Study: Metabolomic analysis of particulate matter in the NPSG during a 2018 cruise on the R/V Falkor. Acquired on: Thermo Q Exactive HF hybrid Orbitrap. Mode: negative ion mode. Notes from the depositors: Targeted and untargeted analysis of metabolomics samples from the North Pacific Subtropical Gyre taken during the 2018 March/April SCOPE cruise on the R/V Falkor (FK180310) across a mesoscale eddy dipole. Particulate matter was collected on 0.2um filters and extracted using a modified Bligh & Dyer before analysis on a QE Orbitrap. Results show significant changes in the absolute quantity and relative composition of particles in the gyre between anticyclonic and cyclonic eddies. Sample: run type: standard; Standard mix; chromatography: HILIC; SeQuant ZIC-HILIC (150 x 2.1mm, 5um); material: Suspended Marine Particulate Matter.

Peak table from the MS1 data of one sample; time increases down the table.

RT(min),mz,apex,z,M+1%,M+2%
17.18,255.923,1.4e5,-,-,-
17.20,60.870,4.5e5,-,-,-
17.23,61.017,4.6e5,-,-,-
17.25,249.970,1.3e5,-,-,-
17.26,60.967,3.8e5,-,-,-
17.28,227.272,1.9e5,-,-,-
17.28,149.994,1.2e5,-,-,-
17.31,60.870,4.8e5,-,-,-
17.31,210.059,1.7e5,-,-,-
17.31,60.978,1.6e5,-,-,-
17.32,121.051,6.1e5,-,-,-
17.32,171.067,5.6e5,-,-,-
17.32,162.067,4.0e5,-,-,-
17.32,90.009,3.4e5,-,-,-
17.32,133.040,2.6e5,-,-,-
17.32,156.056,1.4e5,-,-,-
17.34,131.035,8.6e5,-,-,-
17.34,65.013,7.9e5,-,-,-
17.34,120.056,7.5e5,-,-,-
17.34,118.040,6.4e5,-,-,-
17.34,150.066,6.0e5,-,-,-
17.34,157.051,5.7e5,-,-,-
17.34,133.051,4.5e5,-,-,-
17.34,65.997,4.3e5,-,-,-
17.34,186.078,4.2e5,-,-,-
17.34,97.040,3.1e5,-,-,-
17.34,202.073,2.9e5,-,-,-
17.34,144.056,2.7e5,-,-,-
17.34,164.046,2.6e5,-,-,-
17.34,108.056,1.9e5,-,-,-
17.34,188.057,1.4e5,-,-,-
17.34,228.089,1.4e5,-,-,-
17.34,110.024,1.3e5,-,-,-
17.35,105.045,7.7e5,-,-,-
17.35,187.062,3.5e5,-,-,-
17.35,158.046,1.3e5,-,-,-
17.37,200.094,1.6e5,-,-,-
17.37,89.013,1.3e5,-,-,-
17.37,160.062,1.2e5,-,-,-
17.38,95.024,5.1e5,-,-,-
17.38,82.040,4.4e5,-,-,-
17.38,94.029,1.8e5,-,-,-
17.38,166.054,1.3e5,-,-,-
17.40,61.027,3.1e5,-,-,-
17.40,225.089,1.5e5,-,-,-
17.40,174.067,1.5e5,-,-,-
17.40,191.093,1.5e5,-,-,-
17.40,105.935,1.3e5,-,-,-
17.41,60.870,4.6e5,-,-,-
17.41,61.002,3.7e5,-,-,-
17.43,94.004,2.4e5,-,-,-
17.43,60.980,2.0e5,-,-,-
17.44,69.008,2.0e5,-,-,-
17.44,114.019,2.0e5,-,-,-
17.44,141.001,1.2e5,-,-,-
17.46,122.035,9.8e5,-,-,-
17.46,163.062,9.7e5,-,-,-
17.46,92.024,9.0e5,-,-,-
17.46,82.029,7.7e5,-,-,-
17.46,107.024,7.5e5,-,-,-
17.46,130.040,7.2e5,-,-,-
17.46,66.009,6.4e5,-,-,-
17.46,159.067,6.2e5,-,-,-
17.46,175.062,6.1e5,-,-,-
17.46,110.035,5.6e5,-,-,-
17.46,123.055,5.4e5,-,-,-
17.46,121.040,5.3e5,-,-,-
17.46,125.035,5.1e5,-,-,-
17.46,108.019,5.0e5,-,-,-
17.46,189.078,4.8e5,-,-,-
17.46,124.051,4.7e5,-,-,-
17.46,138.066,4.7e5,-,-,-
17.46,147.067,4.5e5,-,-,-
17.46,111.055,4.0e5,-,-,-
17.46,177.078,3.8e5,-,-,-
17.46,137.035,3.7e5,-,-,-
17.46,149.046,3.6e5,-,-,-
17.46,160.051,3.6e5,-,-,-
17.46,93.008,3.5e5,-,-,-
17.46,111.019,3.3e5,-,-,-
17.46,161.046,3.3e5,-,-,-
17.46,172.062,3.2e5,-,-,-
17.46,146.072,3.1e5,-,-,-
17.46,140.046,3.0e5,-,-,-
17.46,173.046,2.9e5,-,-,-
17.46,166.062,2.9e5,-,-,-
17.46,146.035,2.7e5,-,-,-
17.46,173.083,2.7e5,-,-,-
17.46,205.072,2.7e5,-,-,-
17.46,216.089,2.6e5,-,-,-
17.46,138.030,2.4e5,-,-,-
17.46,139.050,2.3e5,-,-,-
17.46,184.062,2.3e5,-,-,-
17.46,84.008,2.2e5,-,-,-
17.46,190.073,2.2e5,-,-,-
17.46,67.029,2.0e5,-,-,-
17.46,123.019,2.0e5,-,-,-
17.46,113.035,2.0e5,-,-,-
17.46,185.083,2.0e5,-,-,-
17.46,178.062,1.9e5,-,-,-
